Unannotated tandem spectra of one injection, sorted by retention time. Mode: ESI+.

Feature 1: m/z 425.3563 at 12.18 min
strong (>30%): 425.3600
weak (<5%): 423.3370 203.0260 315.1236 189.0153 167.1040 176.0411 309.2708 301.1290 240.2228 184.0057 203.1340 225.0990 171.0051

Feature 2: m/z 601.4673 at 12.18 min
strong (>30%): 599.4704 318.2316 177.1087 308.2126 178.0525 315.2371 399.2319 169.1906
medium (5-30%): 261.1339 227.1471 226.0529 281.0629 417.2460 562.2396

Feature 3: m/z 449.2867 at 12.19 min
strong (>30%): 449.2891
weak (<5%): 447.3451 337.1538 447.2966 156.0742 186.0809 447.3996 171.0652 215.0950 241.2641 447.2300 187.1023 266.1740 239.1619

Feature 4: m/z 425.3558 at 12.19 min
strong (>30%): 425.3593
weak (<5%): 423.3481 315.1197 301.1385 189.0160 167.1034 290.1865 188.0253 283.2072 318.2367

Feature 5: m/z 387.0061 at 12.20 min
strong (>30%): 385.2929
medium (5-30%): 172.1172 294.3182 385.3624 201.9410
weak (<5%): 256.2731 203.9371 218.0829 184.0312 325.3338 157.0873 212.1031 214.1589 229.1237

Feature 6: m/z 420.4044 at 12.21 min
strong (>30%): 149.0240 418.2748
medium (5-30%): 292.2826 310.1493 165.0136 151.0964 282.9767 146.0595 315.1828 330.0327 193.0919 304.2006 160.0437 150.0275

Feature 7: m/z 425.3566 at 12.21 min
strong (>30%): 425.3609
weak (<5%): 423.3446 423.2042 189.0157 301.1425 167.1055 315.1234 309.2831 171.0070 184.0401 320.2735 321.2530 377.7915 236.0472

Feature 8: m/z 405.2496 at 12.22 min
strong (>30%): 196.1114 178.0779 293.1439 152.0660 302.1089
medium (5-30%): 171.0717 195.1077 148.9863 284.2637 194.1139 403.2226 197.1246 338.2812 303.1843

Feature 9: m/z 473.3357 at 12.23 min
strong (>30%): 172.1155
medium (5-30%): 173.1211 471.1249 174.1133
weak (<5%): 471.3668 286.0500 286.0272 288.0376 270.0137

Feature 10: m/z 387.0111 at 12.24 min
strong (>30%): 385.2929
medium (5-30%): 201.9399 201.9654 324.3280
weak (<5%): 202.9828 172.1168 258.9077 221.1267 320.3024 203.9372 219.0928 149.0407 345.2244 255.2668

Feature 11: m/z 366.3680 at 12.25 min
strong (>30%): 284.2952 324.3234 285.2987
medium (5-30%): 316.3257 199.9659 325.3317 333.9783 285.3333 287.0926 218.0160 146.0741 290.2232 176.1095 188.0318

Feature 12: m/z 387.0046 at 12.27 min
strong (>30%): 385.2937
medium (5-30%): 201.9394 211.9436 172.1123
weak (<5%): 215.9587 294.3213 320.2495 203.9514 385.1747 206.1533 219.0516 324.3322 149.0151 208.0885

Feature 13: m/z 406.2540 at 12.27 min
strong (>30%): 406.2568
medium (5-30%): 196.1118 293.1348 180.0801
weak (<5%): 178.0754 294.1425 197.1179 194.0980 171.0697 181.0854 181.1027 176.0612 288.1812 333.1574

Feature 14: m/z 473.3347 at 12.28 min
strong (>30%): 172.1157
medium (5-30%): 173.1220 471.1085 174.1151
weak (<5%): 471.3709 288.0337

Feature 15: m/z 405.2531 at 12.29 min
strong (>30%): 196.1119 180.0866 293.1615 181.0951 197.1305 271.2722 284.2652 165.0741 178.0772 346.2132 315.1834 208.1195 293.1374
medium (5-30%): 336.2543

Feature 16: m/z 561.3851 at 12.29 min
strong (>30%): 559.4223 559.4709 559.3826
medium (5-30%): 174.1349 558.4444 554.3959 184.1006 316.2390 459.2629 235.1488 427.2338 189.1605 458.5565 171.0725

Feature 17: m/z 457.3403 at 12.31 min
strong (>30%): 320.2560 455.3332 383.1624 256.2603 315.1643 181.0847 157.0023 164.1149 356.9962 151.0787 411.3687 417.3742 331.1177 382.2215

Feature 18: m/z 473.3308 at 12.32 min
strong (>30%): 172.1162
medium (5-30%): 173.1198 174.1126 471.3593
weak (<5%): 286.0336 471.1125

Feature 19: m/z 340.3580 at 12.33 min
strong (>30%): 340.3617
medium (5-30%): 326.1733 170.1537 270.2821 226.2195 256.2724 178.1714 201.0192 323.2362 215.2132 338.3322 255.1590 338.2799 216.1066

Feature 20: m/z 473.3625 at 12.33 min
strong (>30%): 172.1164
medium (5-30%): 173.1205 174.1146
weak (<5%): 471.3595 471.1060 288.0330 286.0415

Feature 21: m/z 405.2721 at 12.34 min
strong (>30%): 196.1160
medium (5-30%): 197.1161 336.2647 195.1147 403.2424 171.0647 347.2046 232.0970 177.1205 318.2368 390.2286 403.3546 170.0978 333.1670

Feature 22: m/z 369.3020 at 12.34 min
strong (>30%): 324.3258
medium (5-30%): 369.2976 325.3357 200.2067 326.3358 201.2145 200.0134 367.2161 200.9765 173.0762 158.0927

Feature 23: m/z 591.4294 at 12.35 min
strong (>30%): 589.4241 591.4213 321.2353
medium (5-30%): 475.3392 299.2191 271.1886 293.2104 421.1642 453.3517 503.3755 453.3812 447.3040 421.2996 589.3611

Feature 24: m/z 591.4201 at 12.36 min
strong (>30%): 591.4232 589.4282 321.2395 447.3170 421.1418
medium (5-30%): 503.3690 503.4251 271.1903 505.3899 293.2050 589.5196 506.4179 469.0977 295.0967

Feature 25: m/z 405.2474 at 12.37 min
strong (>30%): 196.1119 293.1326 165.0669 178.0766 181.0921 403.2786 180.0819
medium (5-30%): 403.2285 181.0550 155.0823 195.0996 199.0916 333.1741 151.1171

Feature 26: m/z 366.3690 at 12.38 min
strong (>30%): 324.3316 200.2044
medium (5-30%): 200.2271 184.1683 351.1904 331.3284 284.3098 364.2057 167.1518 156.1392 219.2072 231.2118 284.2876 170.0062

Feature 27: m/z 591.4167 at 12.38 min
strong (>30%): 589.4310 481.3938 293.2101 503.4131 503.3682
medium (5-30%): 419.2966 421.1814 321.2365 322.2405 419.2715 299.2189 471.1284 421.1531 375.1942

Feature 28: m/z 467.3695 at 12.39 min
strong (>30%): 172.1171 467.3710
medium (5-30%): 465.3018 465.4028
weak (<5%): 361.1197 465.2729 205.0052 258.0406 287.1441 465.3552 170.1191 204.8927 220.0117 226.0263

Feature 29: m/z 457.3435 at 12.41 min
strong (>30%): 455.3335
medium (5-30%): 423.7543 405.7901 331.1080 187.0011 187.9798 248.2028 439.3722 210.1058 256.2751 318.2712 442.5387 178.1382 171.0289

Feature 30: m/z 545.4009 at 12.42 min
strong (>30%): 545.4031
weak (<5%): 543.4178 379.2168 247.2146 334.2667 541.6195 155.0842 172.1332 462.7718 543.2979 543.3423

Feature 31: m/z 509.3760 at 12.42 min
strong (>30%): 507.3289 509.3820
medium (5-30%): 172.1216 256.2535 256.2852 315.1924 186.0944 381.1947 404.8079 174.0604 307.8062 405.1633 254.2848 439.1769

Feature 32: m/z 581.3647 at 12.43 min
strong (>30%): 581.3663
weak (<5%): 311.2993 356.0782 494.4109 477.9960 510.3204 578.3813 187.0728 227.1227 205.1023 498.3466 186.0891 195.0953 152.9740

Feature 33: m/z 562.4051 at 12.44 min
strong (>30%): 562.4018
medium (5-30%): 560.3947 214.1590 493.3575
weak (<5%): 560.4639 493.4090

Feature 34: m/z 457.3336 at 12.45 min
strong (>30%): 455.3125 441.7672 177.9966 313.1799 181.1031 214.0574 200.2048 426.2605 373.2829 318.2420 331.1070 455.3588 158.9820 161.1285

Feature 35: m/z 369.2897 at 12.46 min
strong (>30%): 324.3260
medium (5-30%): 325.3222 158.0990 174.1309 185.1104 358.0216 175.1499 145.1317 325.3744 161.1297 283.2582

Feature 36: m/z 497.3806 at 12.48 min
strong (>30%): 497.3774 495.3177
medium (5-30%): 495.3605 494.3086 477.7058 481.2391
weak (<5%): 320.2525 312.1081 321.2652 495.2471 425.2469 454.3278 369.1415 423.3558

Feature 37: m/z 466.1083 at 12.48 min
strong (>30%): 172.1169 205.0054 464.3059 229.0473 464.3630 466.1029 215.0007
medium (5-30%): 221.0215 144.9522 263.0323 177.1162 170.0977 260.0567 295.1358

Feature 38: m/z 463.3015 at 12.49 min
strong (>30%): 463.3074 461.3094
medium (5-30%): 172.1195 461.3617 219.0202 205.0058 247.0508
weak (<5%): 281.0496 171.0207 377.2173 337.1634 202.9923 218.0140 215.0005

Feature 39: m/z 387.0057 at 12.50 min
strong (>30%): 385.2913
medium (5-30%): 172.1150 201.9423 203.9379 211.9428 215.9628
weak (<5%): 294.3553 174.1252 385.2268 196.1120 217.1049 318.2308 213.9337 200.9357

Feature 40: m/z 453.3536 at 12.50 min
strong (>30%): 451.2980 451.3582
medium (5-30%): 303.1480 200.2027 161.1173 286.9848 317.2146 339.1863 319.2476 438.4357 451.4048 154.0295 450.2841 156.0774

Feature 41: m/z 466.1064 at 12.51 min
strong (>30%): 172.1123 464.3132 219.0152 204.9998 263.0390
medium (5-30%): 205.0155 463.2986 463.3576 215.0008 466.1125 206.9966 249.0777 463.3340 313.0780

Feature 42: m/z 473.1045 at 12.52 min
strong (>30%): 471.1058 473.1038 172.1164
medium (5-30%): 173.1190
weak (<5%): 286.0355 174.1110 471.3700 288.0319

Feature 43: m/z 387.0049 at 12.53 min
strong (>30%): 385.2940
medium (5-30%): 172.1169 201.9422 203.9386
weak (<5%): 215.9529 213.9570 284.0309 204.0937 210.0774 211.9337 178.0657 296.3402 294.2948 243.1249

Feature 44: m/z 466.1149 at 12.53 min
strong (>30%): 172.1162 464.3035 229.0424 281.0459 219.0210 144.9559 205.0006 233.0406 215.0055 464.3471 263.0288 207.0029
medium (5-30%): 176.9766 156.1476

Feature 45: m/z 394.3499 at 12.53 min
strong (>30%): 394.3479
medium (5-30%): 323.2602 322.2560
weak (<5%): 324.2592 210.1276 253.1846 325.2641 239.1043 172.1097 235.1345 258.1186 353.2921 191.0741 234.0291

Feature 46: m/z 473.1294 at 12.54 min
strong (>30%): 471.1069 172.1158
medium (5-30%): 173.1177
weak (<5%): 286.0378 288.0326 471.3622 174.1101

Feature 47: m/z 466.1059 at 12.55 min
strong (>30%): 172.1175 247.0497 219.0214 463.3035 229.0432 217.0052 205.0051 221.0177 231.0236 161.9579 263.0296 464.3109
medium (5-30%): 249.0695 464.2612

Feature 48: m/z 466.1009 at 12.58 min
strong (>30%): 172.1164 205.0050 229.0386 215.0008 464.2997 219.0177 356.1753 229.0605
medium (5-30%): 283.0368 263.0215 231.0324 182.0508 190.9993 173.1160

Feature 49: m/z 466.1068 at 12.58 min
strong (>30%): 172.1144 464.3028 219.0203 466.1126 205.0100 229.0472
medium (5-30%): 173.1225 214.9989 207.0040 263.0300 402.1664 201.0075 221.0163 229.0197

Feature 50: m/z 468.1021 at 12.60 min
strong (>30%): 172.1163
medium (5-30%): 219.0253 205.0079
weak (<5%): 215.0003 468.1089 466.1080 286.0363 173.1200 263.0300 233.0406

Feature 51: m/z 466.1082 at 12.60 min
strong (>30%): 172.1155 205.0057 466.1029 464.3088 229.0369 219.0215
medium (5-30%): 247.0608 215.0045 281.0451 231.0329 356.1747 263.0220 263.0412 231.0115

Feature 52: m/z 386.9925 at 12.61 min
strong (>30%): 385.2921
medium (5-30%): 172.1157 201.9439 203.9361 211.9488
weak (<5%): 215.9612 204.0866 211.9326 213.0022 217.9872 208.0774 235.2661 294.3269 200.9344

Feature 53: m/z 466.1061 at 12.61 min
strong (>30%): 172.1159 466.1112 219.0202 464.3044 205.0067
medium (5-30%): 207.0016 221.0169 217.0054 215.0079 167.0252 229.0160 263.0287 281.0514 173.1238

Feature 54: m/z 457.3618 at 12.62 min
strong (>30%): 455.3611 455.4000 455.3301 313.1557

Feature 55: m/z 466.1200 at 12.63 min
strong (>30%): 172.1165 205.0087 219.0228
medium (5-30%): 207.0041 214.9983 464.2988 263.0309 221.0178 229.0294 281.0468 248.0593 247.0546 313.1232 433.1282

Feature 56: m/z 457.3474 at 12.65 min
strong (>30%): 457.3520
weak (<5%): 455.3373 455.3925 153.9379 455.1896

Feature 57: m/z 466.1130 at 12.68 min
strong (>30%): 172.1158 205.0056 466.1089 219.0208 229.0387
medium (5-30%): 207.0039 464.3028 263.0327 215.0069 247.0565 221.0119 313.1243 231.0415 216.9952

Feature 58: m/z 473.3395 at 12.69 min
strong (>30%): 172.1160 473.3448
medium (5-30%): 173.1180
weak (<5%): 174.1133 471.1113 286.0301 288.0290 471.3790

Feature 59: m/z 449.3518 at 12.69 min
strong (>30%): 337.1626 186.0859 447.2355 184.1367
medium (5-30%): 447.2845 170.0975 255.1709 338.1653 339.1775 155.0711 337.2825 331.1607 264.2077 235.0877

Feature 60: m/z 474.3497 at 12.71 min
strong (>30%): 172.1162 474.3491
medium (5-30%): 173.1183 174.1150
weak (<5%): 472.1042 288.0309 288.0493 472.1724

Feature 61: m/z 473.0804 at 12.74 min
strong (>30%): 172.1162
medium (5-30%): 173.1198 174.1119 471.1021
weak (<5%): 286.0343 471.3693 288.0298 173.1421

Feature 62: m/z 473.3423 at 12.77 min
strong (>30%): 473.3450 172.1177
medium (5-30%): 173.1189 174.1132
weak (<5%): 471.1029 471.3660 286.0513 288.0359 300.0456 270.0255 175.1120

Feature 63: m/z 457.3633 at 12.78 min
strong (>30%): 455.3221 214.1831 331.1069 364.9527 289.0890 257.1180 200.2018 361.3074 455.2153

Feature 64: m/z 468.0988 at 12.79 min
strong (>30%): 172.1161
medium (5-30%): 205.0057 219.0249 215.0045 221.0198
weak (<5%): 229.0168 173.1161 207.0058 466.1198 286.0392 229.0409 247.0499 233.0361 217.0150

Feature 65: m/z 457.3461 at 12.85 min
strong (>30%): 457.3448
weak (<5%): 177.1158 327.2185 331.1114 455.3231 165.1290

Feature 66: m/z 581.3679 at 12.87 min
strong (>30%): 581.3644
weak (<5%): 229.1438 578.8519 531.7810

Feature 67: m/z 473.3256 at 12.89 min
strong (>30%): 172.1164
medium (5-30%): 173.1187 174.1161
weak (<5%): 471.3648 471.1023 286.0336 471.3237

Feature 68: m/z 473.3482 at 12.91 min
strong (>30%): 473.3471 172.1166
medium (5-30%): 173.1199
weak (<5%): 174.1113 471.1097 286.0308 471.3545 471.3996

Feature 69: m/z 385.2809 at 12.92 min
strong (>30%): 172.1174 383.3109 201.9402
medium (5-30%): 211.9380 383.1982 383.2703 383.0210 298.0372 173.1245 174.1133 217.9573 198.9416 178.9317

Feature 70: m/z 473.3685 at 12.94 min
strong (>30%): 172.1161
medium (5-30%): 173.1192 174.1108 471.1109
weak (<5%): 471.3665 286.0320 208.0782 288.0317

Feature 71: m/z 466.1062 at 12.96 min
strong (>30%): 172.1180 205.0067 466.1042 219.0290 229.0424
medium (5-30%): 221.0169 215.0036 464.3028 313.1182 233.0371 207.0041 230.0440 281.0493 356.1714

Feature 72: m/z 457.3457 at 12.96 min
strong (>30%): 457.3477
weak (<5%): 455.3322 455.3784 221.9828 206.1028 331.1565 177.0819 228.2074 301.0826 182.0959 315.0274 414.1743 282.2201 212.2390

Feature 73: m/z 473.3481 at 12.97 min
strong (>30%): 473.3460 172.1159
medium (5-30%): 173.1214
weak (<5%): 471.3698 174.1090 471.1009 471.4059 288.0293 286.0473 268.0269 288.0702 287.0331

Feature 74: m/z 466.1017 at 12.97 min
strong (>30%): 172.1176 205.0079 219.0234 466.1073 214.9998 229.0208
medium (5-30%): 281.0398 144.9486 233.0368 247.0531 221.0265 313.1213 464.3130 157.0012

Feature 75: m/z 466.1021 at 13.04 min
strong (>30%): 172.1157 219.0193 205.0045 229.0402
medium (5-30%): 215.0015 464.3099 173.1237 207.0023 221.0148 249.0450 261.0719 144.9225 233.0373 220.0178

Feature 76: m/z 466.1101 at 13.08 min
strong (>30%): 219.0259 172.1169 205.0051 466.1089 464.3174 206.9976 229.0467
medium (5-30%): 228.0361 433.1231 215.0034 144.9534 203.9981 281.0378 463.3127

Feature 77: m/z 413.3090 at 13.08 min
strong (>30%): 175.0083 209.1098 217.1402 399.2716 279.2015 270.1259 187.9987 239.0652 411.3062 289.0737 327.1769 213.1516 294.9745 367.3156

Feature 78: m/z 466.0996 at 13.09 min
strong (>30%): 172.1139 205.0051 219.0212 229.0419 464.3054
medium (5-30%): 402.1684 215.0023 207.0011 313.1253 247.0724 315.1141 154.9893 166.9978 203.0054

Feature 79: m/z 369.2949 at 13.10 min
strong (>30%): 324.3253 369.2953
medium (5-30%): 325.3214 158.0904 161.1395 215.1727 199.9933 222.1800 354.3500 227.2653 183.0320 367.4522 354.2071

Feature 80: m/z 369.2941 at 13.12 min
strong (>30%): 324.3274 158.0980 198.1325 325.3273 283.2543 161.1258
medium (5-30%): 301.1909 322.3277 308.3072 226.1273 170.0153 185.0098 270.2781 310.1101

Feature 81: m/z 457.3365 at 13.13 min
strong (>30%): 455.3539 219.9890 320.2490 455.2140 167.1044 313.1579 283.2662 230.0826 149.1306 333.1424 215.1437 315.1105 274.2752 455.4049

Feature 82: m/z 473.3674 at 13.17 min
strong (>30%): 172.1157
medium (5-30%): 173.1187 471.3524
weak (<5%): 174.1124 471.1044 288.0388

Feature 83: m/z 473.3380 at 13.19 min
strong (>30%): 473.3446 172.1163
weak (<5%): 173.1166 471.3820 471.3492 174.1149 471.1021 471.1615 286.0375 288.0349 206.0936

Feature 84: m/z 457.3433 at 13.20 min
strong (>30%): 315.1251 313.1676 339.2005 455.3876 368.2180 313.1031 286.1100 306.3073 183.1154 320.2626 455.3370 150.1159 455.3140 288.0307

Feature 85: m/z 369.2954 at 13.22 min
strong (>30%): 324.3260
medium (5-30%): 283.2588 325.3318 332.2179 175.1219 283.2130 230.2893

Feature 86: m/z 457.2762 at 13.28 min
strong (>30%): 457.2751
weak (<5%): 455.3309 455.2539 455.1891 455.2244 455.3951 371.3283 399.2248 413.2870 253.1125 415.2402 437.2519 439.2287 187.1497

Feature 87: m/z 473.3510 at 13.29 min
strong (>30%): 473.3442 172.1160
medium (5-30%): 173.1196
weak (<5%): 471.3667 286.0332 174.1113 471.4141 288.0249 471.1010

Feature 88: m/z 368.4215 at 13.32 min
strong (>30%): 368.4247
medium (5-30%): 324.3314
weak (<5%): 325.3313 171.1210 158.0992

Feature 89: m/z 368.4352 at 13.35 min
strong (>30%): 324.3198 325.3311
medium (5-30%): 212.1430 324.3661

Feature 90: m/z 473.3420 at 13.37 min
strong (>30%): 473.3441 172.1159
medium (5-30%): 173.1196
weak (<5%): 471.3707 174.1144 471.0898 268.0230 471.3166 302.0462 329.0894 183.0944 207.9969 288.0238 175.1072

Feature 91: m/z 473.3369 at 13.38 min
strong (>30%): 172.1166
medium (5-30%): 173.1175 471.3775
weak (<5%): 288.0367 174.1153 175.1124 471.1081

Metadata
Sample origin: Pseudomonas psychrophila
Preparation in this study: Culture on 10% cheese curd agar 3 days, acetonitrile extraction with sonication 1 h, dried, redissolved in methanol; UPLC C18, water/ACN 0.1% formic acid gradient 10-100% B; Bruker compact or Impact II qTOF.
Study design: Pseudomonas psychrophila JB418 was grown on 10% cheese curd agar and extracted with acetonitrile for LC-MS/MS. Individual biological replicates, a pooled replicate, medium controls and solvent blanks were analysed.
Sample: method: Bruker compact qTOF, 90% methanol; strain: JB418; extract: acetonitrile; medium: 10% cheese curd agar
Dataset: 20200311 Pseudomonas psychrophila sp JB418 MS2
